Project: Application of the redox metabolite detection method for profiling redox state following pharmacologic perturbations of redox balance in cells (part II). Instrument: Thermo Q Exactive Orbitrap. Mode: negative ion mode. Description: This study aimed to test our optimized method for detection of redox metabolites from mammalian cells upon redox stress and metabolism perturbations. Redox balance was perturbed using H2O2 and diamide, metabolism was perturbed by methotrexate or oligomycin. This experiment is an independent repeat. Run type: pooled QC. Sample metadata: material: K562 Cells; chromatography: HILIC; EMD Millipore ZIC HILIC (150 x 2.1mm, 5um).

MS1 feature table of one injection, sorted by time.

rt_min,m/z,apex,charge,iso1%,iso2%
9.71,359.095,1.6e5,-,-,-
9.71,294.052,1.4e5,-,-,-
9.71,146.093,1.4e5,-,-,-
9.71,110.025,1.3e5,-,-,-
9.71,220.033,1.3e5,-,-,-
9.71,261.150,1.0e5,-,-,-
9.71,312.086,9.5e4,-,-,-
9.71,687.231,8.4e4,-,-,-
9.71,484.147,8.0e4,-,-,-
9.73,344.061,2.5e5,-,-,-
9.75,695.248,8.6e5,1,20,12
9.75,156.030,7.7e5,-,-,-
9.75,167.035,5.3e5,-,-,-
9.75,112.040,5.0e5,-,-,-
9.75,152.060,4.8e5,-,-,-
9.75,315.081,4.8e5,-,-,-
9.75,659.234,3.4e5,1,13,-
9.75,533.139,1.9e5,1,50,-
9.75,512.178,1.4e5,-,-,-
9.75,357.108,1.2e5,-,-,-
9.75,247.094,9.2e4,-,-,-
9.75,344.049,9.1e4,-,-,-
9.75,138.980,8.9e4,-,-,-
9.75,74.991,8.9e4,-,-,-
9.75,372.056,8.6e4,-,-,-
9.75,243.076,7.8e4,-,-,-
9.75,343.077,7.2e4,-,-,-
9.78,174.034,8.2e5,-,-,-
9.78,131.083,7.7e5,-,-,-
9.78,168.028,7.0e5,-,-,-
9.78,174.089,6.8e5,-,-,-
9.78,174.048,5.5e5,-,-,-
9.78,186.026,2.6e5,-,-,-
9.78,322.078,2.0e5,-,-,-
9.78,98.974,1.9e5,-,-,-
9.78,174.964,1.4e5,-,-,-
9.78,357.155,1.1e5,-,-,-
9.78,388.094,9.0e4,-,-,-
9.78,88.012,8.2e4,-,-,-
9.78,534.160,7.8e4,-,-,-
9.78,320.358,7.1e4,-,-,-
9.78,278.999,6.7e4,-,-,-
9.78,352.098,6.5e4,-,-,-
9.78,449.108,6.3e4,-,-,-
9.82,123.999,3.1e5,-,-,-
9.82,381.543,2.8e5,-,-,-
9.82,175.087,1.4e5,-,-,-
9.82,331.051,1.0e5,-,-,-
9.82,315.069,6.2e4,-,-,-
9.82,307.115,6.2e4,-,-,-
9.82,663.154,5.8e4,-,-,-
9.84,343.092,1.0e5,-,-,-
9.84,284.054,8.1e4,-,-,-
9.85,869.193,3.3e5,-,-,-
9.85,161.046,2.8e5,-,-,-
9.85,154.995,1.4e5,-,-,-
9.85,301.066,1.3e5,-,-,-
9.85,116.072,1.2e5,-,-,-
9.85,353.054,1.2e5,-,-,-
9.85,491.128,9.0e4,-,-,-
9.85,371.084,8.8e4,-,-,-
9.85,487.127,8.2e4,-,-,-
9.89,267.072,7.4e5,1,13,-
9.89,375.038,5.0e5,1,17,-
9.89,481.040,4.7e5,2,39,-
9.89,160.062,4.5e5,-,-,-
9.89,112.988,3.4e5,-,-,-
9.89,304.076,1.8e5,-,-,-
9.89,300.049,1.7e5,-,-,-
9.89,214.083,1.6e5,-,-,-
9.89,862.158,1.5e5,-,-,-
9.89,303.012,1.4e5,-,-,-
9.89,342.558,1.3e5,2,45,-
9.89,153.067,1.1e5,-,-,-
9.89,270.073,1.1e5,-,-,-
9.89,151.994,1.0e5,-,-,-
9.89,342.055,9.5e4,-,-,-
9.89,323.062,9.1e4,-,-,-
9.89,443.105,9.0e4,-,-,-
9.89,253.002,8.4e4,-,-,-
9.89,392.052,7.2e4,-,-,-
9.89,239.060,6.9e4,-,-,-
9.89,366.069,6.9e4,-,-,-
9.89,321.047,6.7e4,-,-,-
9.89,390.999,6.1e4,-,-,-
9.91,286.051,2.5e5,-,-,-
9.91,315.097,2.4e5,-,-,-
9.91,279.233,6.8e4,-,-,-
9.92,197.057,5.2e5,-,-,-
9.92,123.999,4.7e5,-,-,-
9.92,260.071,4.5e5,1,15,-
9.92,137.041,4.5e5,-,-,-
9.92,459.066,2.8e5,1,18,-
9.92,507.048,2.2e5,1,19,-
9.92,203.050,2.0e5,-,-,-
9.92,308.063,2.0e5,-,-,-
9.92,708.107,1.8e5,-,-,-
9.92,205.529,1.8e5,-,-,-
9.92,199.991,1.8e5,-,-,-
9.92,154.996,1.7e5,-,-,-
9.92,108.004,1.6e5,-,-,-
9.92,125.766,1.4e5,-,-,-
9.92,205.961,1.4e5,-,-,-
9.92,169.062,1.4e5,-,-,-
9.92,330.045,1.3e5,-,-,-
9.92,835.138,1.3e5,-,-,-
9.92,387.067,1.3e5,-,-,-
9.92,287.050,1.2e5,-,-,-
9.92,198.986,1.1e5,-,-,-
9.92,200.986,9.6e4,-,-,-
9.92,118.005,9.4e4,-,-,-
9.92,337.078,9.1e4,-,-,-
9.92,98.967,8.8e4,-,-,-
9.92,527.034,8.6e4,-,-,-
9.92,320.357,8.3e4,-,-,-
9.92,326.027,8.1e4,-,-,-
9.92,236.037,7.9e4,-,-,-
9.92,334.126,7.8e4,-,-,-
9.92,365.037,7.1e4,-,-,-
9.92,547.017,6.0e4,-,-,-
9.92,278.999,5.9e4,-,-,-
9.94,412.065,4.3e5,1,23,-
9.94,354.073,1.8e5,-,-,-
9.94,628.073,1.0e5,-,-,-
9.94,409.008,6.3e4,-,-,-
9.96,272.054,9.9e5,1,7,-
9.96,75.009,6.3e5,-,-,-
9.96,675.073,5.9e5,1,32,9
9.96,226.084,3.4e5,-,-,-
9.96,304.043,2.1e5,-,-,-
9.96,105.997,2.0e5,-,-,-
9.96,393.049,1.7e5,-,-,-
9.96,179.046,1.6e5,-,-,-
9.96,252.022,1.4e5,-,-,-
9.96,374.042,1.2e5,-,-,-
9.96,132.041,1.1e5,-,-,-
9.96,502.994,1.0e5,-,-,-
9.96,223.029,9.3e4,-,-,-
9.96,406.010,9.1e4,-,-,-
9.96,282.252,8.2e4,-,-,-
9.96,320.063,7.4e4,-,-,-
9.96,454.572,7.3e4,-,-,-
9.96,392.036,6.7e4,-,-,-
9.98,229.012,3.0e5,-,-,-
9.98,396.961,6.6e4,-,-,-
10.00,525.038,8.1e5,1,24,-
10.00,343.021,2.9e5,-,-,-
10.00,114.056,2.6e5,-,-,-
10.00,100.986,2.1e5,-,-,-
10.00,88.004,2.0e5,-,-,-
10.00,389.013,1.3e5,-,-,-
10.00,122.991,1.2e5,-,-,-
10.00,304.047,1.1e5,-,-,-
10.00,142.999,1.1e5,-,-,-
10.00,541.003,1.0e5,-,-,-
10.00,473.081,9.2e4,-,-,-
10.00,335.062,7.1e4,-,-,-
10.00,220.147,6.0e4,-,-,-
10.00,275.013,6.0e4,-,-,-
10.01,435.079,6.0e5,1,16,-
10.01,363.034,4.8e5,1,10,-
10.03,446.034,6.3e5,1,21,7
10.03,346.056,3.7e5,1,12,-
10.03,447.991,2.4e5,1,23,18
10.03,81.046,1.4e5,-,-,-
10.03,502.024,1.4e5,-,-,-
10.03,381.045,1.4e5,-,-,-
10.03,341.109,9.9e4,-,-,-
10.03,251.052,9.8e4,-,-,-
10.03,158.127,9.1e4,-,-,-
10.03,308.099,6.8e4,-,-,-
10.03,116.983,6.6e4,-,-,-
10.03,448.005,6.0e4,-,-,-
10.05,487.101,7.9e5,1,17,-
10.05,569.128,7.3e4,-,-,-
10.07,714.095,9.3e5,1,28,-
10.07,466.003,2.1e5,1,16,16
10.07,382.043,1.7e5,-,-,-
10.07,166.015,1.3e5,-,-,-
10.07,211.002,1.1e5,-,-,-
10.07,925.131,9.2e4,-,-,-
10.07,275.041,8.5e4,-,-,-
10.07,125.047,8.3e4,-,-,-
10.07,290.968,8.1e4,-,-,-
10.07,513.088,7.8e4,-,-,-
10.07,415.077,7.2e4,-,-,-
10.07,305.051,6.5e4,-,-,-
10.07,576.161,6.1e4,-,-,-
10.09,393.095,5.3e5,1,7,-
10.09,449.071,1.2e5,-,-,-
10.10,259.023,3.5e5,-,-,-
10.10,548.092,3.2e5,1,10,-
10.10,429.059,3.0e5,1,15,-
10.10,386.065,2.9e5,-,-,-
10.10,637.061,2.1e5,1,20,-
10.10,210.018,1.2e5,-,-,-
10.10,274.057,9.7e4,-,-,-
10.10,243.099,9.6e4,-,-,-
10.10,234.026,9.1e4,-,-,-
10.10,698.140,8.6e4,-,-,-
